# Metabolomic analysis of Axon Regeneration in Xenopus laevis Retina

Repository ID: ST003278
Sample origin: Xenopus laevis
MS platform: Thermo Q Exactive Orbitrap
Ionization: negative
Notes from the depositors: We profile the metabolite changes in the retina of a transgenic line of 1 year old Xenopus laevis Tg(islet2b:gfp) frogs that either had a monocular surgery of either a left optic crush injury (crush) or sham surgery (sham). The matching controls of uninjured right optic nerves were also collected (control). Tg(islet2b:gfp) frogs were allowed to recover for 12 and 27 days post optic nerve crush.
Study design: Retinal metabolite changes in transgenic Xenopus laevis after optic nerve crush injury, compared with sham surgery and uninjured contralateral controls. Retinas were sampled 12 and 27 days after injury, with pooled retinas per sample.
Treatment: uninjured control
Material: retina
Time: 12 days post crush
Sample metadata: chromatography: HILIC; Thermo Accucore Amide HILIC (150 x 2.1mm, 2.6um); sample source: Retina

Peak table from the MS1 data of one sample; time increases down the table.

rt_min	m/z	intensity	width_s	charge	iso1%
2.61	135.970	5.3e4	5	-	-
2.61	170.870	5.0e4	4	-	-
2.61	146.938	4.5e4	4	-	-
2.61	164.004	4.3e4	5	-	-
2.61	248.961	4.0e4	4	-	-
2.61	235.926	4.0e4	8	-	-
2.61	158.846	3.9e4	8	-	-
2.61	178.880	3.9e4	4	-	-
2.61	209.833	3.7e4	4	-	-
2.61	172.867	3.4e4	4	-	-
2.61	328.128	3.3e4	9	-	-
2.61	231.932	3.0e4	8	-	-
2.61	300.097	2.5e4	9	-	-
2.61	232.109	2.4e4	9	-	-
2.61	246.125	2.2e4	8	-	-
2.61	146.965	2.2e4	18	-	-
2.61	345.184	2.1e4	17	1	24
2.61	166.832	1.9e4	13	-	-
2.61	197.813	1.9e4	4	-	-
2.61	117.018	1.8e4	5	-	-
2.61	197.889	1.7e4	4	-	-
2.61	179.902	1.5e4	9	-	-
2.61	195.805	1.4e4	8	-	-
2.61	126.880	1.4e4	6	-	-
2.61	146.907	1.3e4	9	-	-
2.61	119.946	1.2e4	13	-	-
2.61	158.978	1.1e4	8	-	-
2.61	387.078	1.0e4	8	-	-
2.61	157.862	1.0e4	5	-	-
2.61	177.844	1.0e4	12	-	-
2.61	145.941	9.0e3	18	-	-
2.61	143.864	8.2e3	5	-	-
2.61	203.844	8.0e3	5	-	-
2.61	384.936	7.5e3	7	-	-
2.61	408.179	7.2e3	6	-	-
2.61	121.003	7.0e3	9	-	-
2.61	181.837	6.7e3	15	-	-
2.61	287.151	6.7e3	22	-	-
2.61	163.846	6.6e3	6	-	-
2.61	217.865	6.6e3	8	-	-
2.61	518.074	6.1e3	14	-	-
2.61	130.956	6.1e3	6	-	-
2.61	486.068	5.7e3	7	-	-
2.61	164.102	5.7e3	20	-	-
2.61	179.841	5.3e3	13	-	-
2.61	211.831	5.0e3	7	-	-
2.61	258.819	4.8e3	8	-	-
2.61	293.176	4.5e3	12	-	-
2.61	206.921	4.0e3	10	-	-
2.61	159.844	3.9e3	8	-	-
2.61	174.864	3.8e3	14	-	-
2.61	87.717	3.7e3	7	-	-
2.63	391.189	3.5e4	9	-	-
2.63	314.112	2.0e4	17	-	-
2.63	190.004	8.9e3	9	-	-
2.63	264.135	8.2e3	21	-	-
2.63	135.075	8.0e3	21	-	-
2.63	236.081	7.7e3	9	-	-
2.63	321.103	7.7e3	20	-	-
2.65	124.954	5.3e3	9	-	-
2.65	169.873	5.1e3	24	-	-
2.70	257.819	7.0e4	4	-	-
2.70	181.036	6.2e4	5	-	-
2.70	137.008	5.7e4	4	-	-
2.70	128.958	5.6e4	4	-	-
2.70	180.972	5.4e4	3	-	-
2.70	135.970	5.0e4	3	-	-
2.70	172.083	4.4e4	4	-	-
2.70	129.975	4.0e4	4	-	-
2.70	381.160	3.6e4	4	-	-
2.70	174.094	3.5e4	5	-	-
2.70	248.960	3.5e4	3	-	-
2.70	189.931	3.4e4	3	-	-
2.70	194.988	3.2e4	13	-	-
2.70	164.004	3.1e4	6	-	-
2.70	259.816	2.9e4	8	-	-
2.70	172.084	2.8e4	6	-	-
2.70	209.833	2.6e4	4	-	-
2.70	260.141	2.6e4	4	-	-
2.70	191.000	2.5e4	4	-	-
2.70	171.007	2.4e4	3	-	-
2.70	201.122	1.9e4	4	-	-
2.70	231.071	1.8e4	4	-	-
2.70	316.948	1.7e4	5	-	-
2.70	264.935	1.2e4	6	-	-
2.70	222.080	1.2e4	5	-	-
2.70	166.832	1.1e4	5	-	-
2.70	173.004	1.1e4	5	-	-
2.70	383.157	1.0e4	14	-	-
2.70	158.978	9.3e3	3	-	-
2.70	119.946	9.1e3	5	-	-
2.70	164.899	7.6e3	13	-	-
2.70	115.003	6.9e3	8	-	-
2.70	167.931	6.8e3	4	-	-
2.70	289.068	6.5e3	7	-	-
2.70	224.077	5.9e3	4	-	-
2.70	131.035	5.8e3	12	-	-
2.70	220.100	5.7e3	13	-	-
2.70	172.110	5.6e3	22	-	-
2.70	257.047	5.1e3	7	-	-
2.70	256.822	5.0e3	7	-	-
2.70	157.967	4.7e3	13	-	-
2.70	117.019	4.6e3	8	-	-
2.70	138.019	4.4e3	14	-	-
2.70	150.002	4.3e3	12	-	-
2.70	75.007	4.0e3	25	-	-
2.72	294.982	2.1e4	89	-	-
2.72	105.018	9.2e3	17	-	-
2.72	78.918	6.9e3	4	-	-
2.72	438.243	4.9e3	35	-	-
2.72	433.236	4.2e3	8	-	-
2.72	145.030	3.9e3	9	-	-
2.72	529.642	3.8e3	22	-	-
2.79	162.981	7.2e4	4	-	-
2.80	68.994	3.1e4	8	-	-
2.80	156.056	7.1e3	5	-	-
2.84	157.871	6.0e3	6	-	-
2.87	135.970	4.7e4	7	-	-
2.87	128.958	4.5e4	4	-	-
2.87	196.811	4.1e4	7	-	-
2.87	186.001	3.9e4	4	-	-
2.87	248.960	3.4e4	4	-	-
2.87	189.931	3.1e4	6	-	-
2.87	171.007	3.0e4	13	-	-
2.87	146.965	1.6e4	4	-	-
2.87	136.033	1.5e4	3	1	11
2.87	153.991	1.5e4	23	-	-
2.87	138.005	1.4e4	26	-	-
2.87	218.103	1.1e4	3	-	-
2.87	203.018	9.4e3	5	-	-
2.87	264.935	9.3e3	6	-	-
2.87	159.868	7.6e3	5	-	-
2.87	197.963	7.0e3	10	-	-
2.87	160.838	5.9e3	12	-	-
2.87	161.849	5.4e3	13	-	-
2.87	245.989	5.1e3	34	-	-
2.87	156.996	4.9e3	15	-	-
2.87	498.280	4.7e3	45	-	-
2.87	332.922	4.3e3	8	-	-
2.87	484.264	4.3e3	12	-	-
2.89	173.084	4.8e4	5	-	-
2.89	105.018	1.3e4	7	-	-
2.89	112.986	1.2e4	7	-	-
2.91	789.458	3.7e3	6	-	-
2.92	362.970	9.9e3	86	-	-
2.92	247.128	4.2e3	12	-	-
2.94	189.857	7.3e4	4	-	-
2.94	181.036	6.5e4	13	1	7
2.94	186.001	6.2e4	9	-	-
2.94	236.087	6.1e4	26	1	8
2.94	68.994	4.3e4	9	-	-
2.94	156.056	3.6e4	4	-	-
2.94	164.004	2.6e4	24	-	-
2.94	146.938	2.5e4	9	-	-
2.94	157.872	2.3e4	9	-	-
2.94	114.016	2.0e4	27	-	-
2.94	254.012	1.5e4	13	-	-
2.94	249.099	1.5e4	13	-	-
2.94	182.988	1.4e4	10	-	-
2.94	173.094	1.3e4	12	-	-
2.94	214.880	1.2e4	6	-	-
2.94	172.064	9.4e3	10	-	-
2.94	287.078	9.4e3	8	-	-
2.94	172.109	9.0e3	7	-	-
2.94	173.004	8.9e3	12	-	-
2.94	192.928	8.6e3	8	-	-
2.94	180.812	8.4e3	13	-	-
2.94	136.909	8.3e3	8	-	-
2.94	204.791	8.1e3	9	-	-
2.94	126.921	7.5e3	15	-	-
2.94	126.880	7.2e3	10	-	-
2.94	172.079	6.8e3	9	-	-
2.94	206.789	6.2e3	15	-	-
2.94	207.918	6.0e3	8	-	-
2.94	288.088	5.9e3	15	-	-
2.94	145.050	5.5e3	14	-	-
2.94	208.786	5.3e3	8	-	-
2.94	136.027	5.3e3	16	-	-
2.94	172.027	4.9e3	4	-	-
2.94	172.098	4.8e3	34	-	-
2.94	308.171	4.7e3	4	-	-
2.94	111.019	4.4e3	13	-	-
2.94	159.007	4.3e3	13	-	-
2.94	216.877	4.1e3	8	-	-
2.94	139.006	4.1e3	22	-	-
2.94	112.972	3.8e3	22	-	-
2.94	140.912	3.6e3	12	-	-
2.96	180.972	3.7e4	8	-	-
2.96	105.018	2.2e4	4	-	-
2.96	316.948	1.3e4	7	-	-
2.96	102.956	1.2e4	10	-	-
2.96	146.965	9.5e3	7	-	-
2.98	195.818	3.6e3	24	-	-
2.99	196.811	6.1e4	8	-	-
2.99	189.857	4.0e4	5	-	-
2.99	259.816	2.6e4	8	-	-
2.99	172.082	1.7e4	10	-	-
2.99	135.075	1.1e4	9	-	-
2.99	135.019	7.0e3	8	-	-
2.99	145.941	6.8e3	7	-	-
